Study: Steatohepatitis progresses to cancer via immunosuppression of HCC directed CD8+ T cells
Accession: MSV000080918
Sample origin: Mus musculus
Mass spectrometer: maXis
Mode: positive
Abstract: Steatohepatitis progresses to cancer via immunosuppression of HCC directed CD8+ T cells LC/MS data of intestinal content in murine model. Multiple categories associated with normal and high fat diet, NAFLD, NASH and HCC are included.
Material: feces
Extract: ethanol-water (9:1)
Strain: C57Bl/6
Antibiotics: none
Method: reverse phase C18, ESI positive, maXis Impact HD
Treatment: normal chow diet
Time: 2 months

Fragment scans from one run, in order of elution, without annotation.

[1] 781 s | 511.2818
Big peaks [above 40% of base peak]:
142.938
Mid-size peaks [10-40%]:
511.276
Small peaks [below 10%]:
80.945; 188.908; 264.270; 282.279; 492.491; 508.471; 508.533; 509.551

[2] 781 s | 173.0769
Big peaks [above 40% of base peak]:
173.075
Mid-size peaks [10-40%]:
130.062; 163.149
Small peaks [below 10%]:
126.073; 131.066

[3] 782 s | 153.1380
Big peaks [above 40% of base peak]:
153.138
Mid-size peaks [10-40%]:
124.085

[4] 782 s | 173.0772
Big peaks [above 40% of base peak]:
173.077
Mid-size peaks [10-40%]:
130.060
Small peaks [below 10%]:
118.943; 132.104; 133.931

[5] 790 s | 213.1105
Big peaks [above 40% of base peak]:
213.114
Small peaks [below 10%]:
130.087; 147.056; 169.947; 170.056; 172.072; 195.099

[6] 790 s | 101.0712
Big peaks [above 40% of base peak]:
101.071
Small peaks [below 10%]:
93.999

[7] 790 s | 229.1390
Big peaks [above 40% of base peak]:
229.140
Small peaks [below 10%]:
90.978; 143.966; 148.088; 165.961; 181.974; 184.890; 188.909; 204.949; 227.142

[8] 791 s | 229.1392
Big peaks [above 40% of base peak]:
229.139
Mid-size peaks [10-40%]:
107.085; 184.890
Small peaks [below 10%]:
91.982; 145.954; 153.954; 182.885; 186.975; 190.893; 202.899

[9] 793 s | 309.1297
Big peaks [above 40% of base peak]:
309.130
Mid-size peaks [10-40%]:
176.068; 178.084; 184.981; 251.138; 288.101
Small peaks [below 10%]:
175.031; 202.874; 261.975

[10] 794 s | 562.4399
Big peaks [above 40% of base peak]:
562.443
Mid-size peaks [10-40%]:
175.990; 184.888; 548.412; 549.418; 559.375; 559.436; 559.515; 560.538
Small peaks [below 10%]:
229.032

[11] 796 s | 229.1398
Big peaks [above 40% of base peak]:
229.137
Small peaks [below 10%]:
85.064; 90.975; 121.969; 123.958; 143.982; 163.957; 184.881; 188.112; 189.141

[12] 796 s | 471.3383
Big peaks [above 40% of base peak]:
471.338
Mid-size peaks [10-40%]:
104.994
Small peaks [below 10%]:
160.028; 264.935; 333.007; 424.210; 424.736; 426.322; 447.879; 468.555

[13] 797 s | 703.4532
Big peaks [above 40% of base peak]:
703.453
Small peaks [below 10%]:
145.997; 306.277; 433.343; 636.011; 699.722; 699.970; 700.519; 701.395; 701.536

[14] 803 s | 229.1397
Big peaks [above 40% of base peak]:
229.137
Mid-size peaks [10-40%]:
163.964; 184.886; 189.111
Small peaks [below 10%]:
120.978; 181.975; 186.024; 187.129; 204.984; 214.130

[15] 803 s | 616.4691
Big peaks [above 40% of base peak]:
616.472
Mid-size peaks [10-40%]:
149.098; 204.101
Small peaks [below 10%]:
189.114; 320.138; 337.170; 362.172; 390.204; 406.242; 613.532

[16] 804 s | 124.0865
Big peaks [above 40% of base peak]:
124.086
Small peaks [below 10%]:
108.043

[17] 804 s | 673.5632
Big peaks [above 40% of base peak]:
673.564
Small peaks [below 10%]:
264.847; 542.801; 669.487; 669.926; 670.414; 670.460; 670.663; 671.498; 671.566

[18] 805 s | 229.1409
Big peaks [above 40% of base peak]:
229.140
Mid-size peaks [10-40%]:
184.889
Small peaks [below 10%]:
115.965; 119.974; 145.953; 149.084; 155.042; 186.985; 189.117; 204.993

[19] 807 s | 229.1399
Big peaks [above 40% of base peak]:
229.139
Mid-size peaks [10-40%]:
184.888
Small peaks [below 10%]:
118.971; 119.969; 147.958; 148.076; 161.000; 184.115; 186.981; 204.961

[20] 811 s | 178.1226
Big peaks [above 40% of base peak]:
178.119
Mid-size peaks [10-40%]:
94.902; 118.105; 135.064
Small peaks [below 10%]:
123.089; 135.918; 138.063; 146.912; 171.944

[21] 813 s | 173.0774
Big peaks [above 40% of base peak]:
173.077
Mid-size peaks [10-40%]:
151.940
Small peaks [below 10%]:
117.039; 144.096

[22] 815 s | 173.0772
Big peaks [above 40% of base peak]:
173.076
Small peaks [below 10%]:
160.100

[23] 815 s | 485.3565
Big peaks [above 40% of base peak]:
485.358
Mid-size peaks [10-40%]:
119.007
Small peaks [below 10%]:
156.041; 158.959; 194.153; 313.274; 317.846; 399.980; 411.318; 412.325

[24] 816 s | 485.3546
Big peaks [above 40% of base peak]:
485.356
Mid-size peaks [10-40%]:
119.008
Small peaks [below 10%]:
90.976; 104.996; 184.888; 191.028; 252.037; 284.810; 318.847; 430.214

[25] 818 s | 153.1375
Big peaks [above 40% of base peak]:
153.139
Small peaks [below 10%]:
96.068

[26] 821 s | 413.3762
Big peaks [above 40% of base peak]:
413.371
Mid-size peaks [10-40%]:
80.951; 95.087; 109.065; 123.083; 137.135; 182.897; 377.095; 396.106; 411.363

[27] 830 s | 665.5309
Big peaks [above 40% of base peak]:
665.534
Small peaks [below 10%]:
133.088; 211.102; 280.268; 284.814; 325.249; 326.880; 362.941; 662.440; 663.447

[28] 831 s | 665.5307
Big peaks [above 40% of base peak]:
665.535
Small peaks [below 10%]:
256.946; 257.236; 264.265; 282.271; 396.218; 525.347; 622.950; 662.453; 663.440

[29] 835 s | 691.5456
Big peaks [above 40% of base peak]:
691.550
Small peaks [below 10%]:
99.004; 144.934; 216.910; 328.230; 353.263; 393.447; 560.516; 657.161; 688.771

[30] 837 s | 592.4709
Big peaks [above 40% of base peak]:
592.473
Mid-size peaks [10-40%]:
576.442; 577.445; 589.547; 590.476
Small peaks [below 10%]:
201.109; 202.123; 216.137; 578.451; 589.465
